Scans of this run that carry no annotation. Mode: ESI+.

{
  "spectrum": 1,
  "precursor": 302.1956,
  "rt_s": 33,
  "peaks": [[81.0680, 12], [82.0686, 14], [84.0804, 14], [85.0749, 13], [99.0437, 12], [101.0213, 15], [131.0001, 17], [131.0871, 11], [145.0491, 119], [158.9770, 16], [160.9790, 15], [162.0777, 105], [164.0792, 13], [165.1273, 20], [178.0803, 18], [199.1671, 16], [202.1064, 391], [203.1090, 63], [228.1254, 12], [247.0295, 14], [247.0833, 14], [248.0685, 13], [248.1281, 12], [259.0518, 11], [265.1417, 25], [271.1128, 16], [286.2570, 17], [287.0876, 20], [302.1963, 999]]
}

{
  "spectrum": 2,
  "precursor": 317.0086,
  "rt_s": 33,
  "peaks": [[124.0596, 80], [149.0625, 130], [149.1292, 53], [171.0654, 90], [184.0753, 83], [192.0325, 123], [200.0685, 196], [201.0780, 236], [202.0845, 253], [204.0818, 57], [219.0423, 83], [220.0312, 57], [221.0359, 107], [223.0097, 103], [225.1810, 103], [235.0417, 97], [236.0414, 63], [237.0533, 999], [237.9823, 93], [238.0564, 163], [239.0480, 350], [240.0541, 63]]
}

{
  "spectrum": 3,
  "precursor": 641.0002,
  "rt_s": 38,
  "peaks": [[180.9668, 271], [207.0269, 247], [221.0578, 999], [244.0435, 308], [247.9251, 284], [274.9938, 222], [278.0142, 271], [310.9697, 247], [318.9356, 197], [322.9861, 296], [338.0869, 222], [339.0068, 234], [339.9738, 234], [344.9812, 296], [356.9693, 567], [400.1111, 210], [452.9368, 296], [492.7698, 271], [512.0078, 308], [559.0216, 222], [559.0820, 370], [582.0269, 370], [602.0297, 247], [602.9758, 247]]
}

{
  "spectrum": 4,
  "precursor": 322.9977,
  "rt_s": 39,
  "peaks": [[98.9721, 53], [127.0063, 75], [151.1143, 69], [174.1187, 66], [175.0224, 53], [193.0837, 63], [210.8960, 53], [225.1762, 110], [243.0438, 999], [244.0443, 286], [245.0333, 295]]
}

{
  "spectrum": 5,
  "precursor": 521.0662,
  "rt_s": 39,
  "peaks": [[185.0842, 95], [186.0902, 250], [221.0591, 999], [222.0612, 95], [223.0559, 338]]
}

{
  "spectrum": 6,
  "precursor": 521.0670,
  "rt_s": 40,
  "peaks": [[185.0807, 71], [186.0898, 202], [221.0595, 999], [222.0626, 106], [223.0562, 220], [224.0594, 28]]
}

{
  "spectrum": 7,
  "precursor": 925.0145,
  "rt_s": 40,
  "peaks": [[186.0881, 35], [221.0588, 253], [222.0632, 37], [223.0558, 91], [243.0404, 156], [245.0377, 51], [301.0142, 26], [322.9980, 60], [325.0002, 20], [540.0110, 33], [543.0464, 23], [620.9953, 45], [621.4947, 23], [622.0279, 999], [623.0273, 166], [624.0245, 21], [922.0071, 44]]
}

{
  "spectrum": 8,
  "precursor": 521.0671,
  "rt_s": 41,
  "peaks": [[185.0825, 60], [186.0901, 229], [187.0923, 35], [221.0587, 999], [222.0628, 141], [223.0562, 257]]
}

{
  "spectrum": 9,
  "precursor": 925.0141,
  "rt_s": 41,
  "peaks": [[186.0900, 26], [221.0591, 232], [222.0650, 41], [223.0565, 77], [243.0412, 148], [245.0397, 39], [301.0174, 40], [322.9951, 81], [324.9929, 25], [477.9917, 20], [540.0035, 65], [543.0504, 29], [558.0175, 24], [559.0199, 22], [620.9928, 35], [622.0280, 999], [623.0256, 149], [624.0243, 31], [625.0034, 29], [922.0085, 53]]
}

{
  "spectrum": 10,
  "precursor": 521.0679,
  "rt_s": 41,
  "peaks": [[185.0842, 61], [186.0911, 187], [187.0925, 20], [221.0592, 999], [222.0612, 121], [223.0567, 266], [224.0550, 25]]
}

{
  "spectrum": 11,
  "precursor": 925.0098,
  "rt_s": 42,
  "peaks": [[186.0912, 47], [221.0592, 214], [222.0652, 37], [223.0567, 89], [243.0395, 180], [244.0417, 29], [245.0398, 65], [322.9995, 32], [393.9728, 22], [455.9862, 20], [477.9912, 20], [540.0042, 64], [558.0222, 40], [620.9916, 27], [622.0289, 999], [623.0296, 182], [624.0313, 27], [625.0014, 22], [922.0106, 99], [923.0137, 23]]
}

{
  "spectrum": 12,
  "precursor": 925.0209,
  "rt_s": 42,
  "peaks": [[221.0577, 157], [223.0558, 47], [243.0420, 115], [243.9436, 24], [245.0364, 22], [301.0176, 21], [323.0055, 33], [455.9971, 22], [477.9928, 22], [540.0060, 73], [543.0490, 22], [558.0186, 20], [622.0278, 999], [623.0314, 161], [624.0248, 22], [922.0067, 93]]
}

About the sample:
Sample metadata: a blank or control run
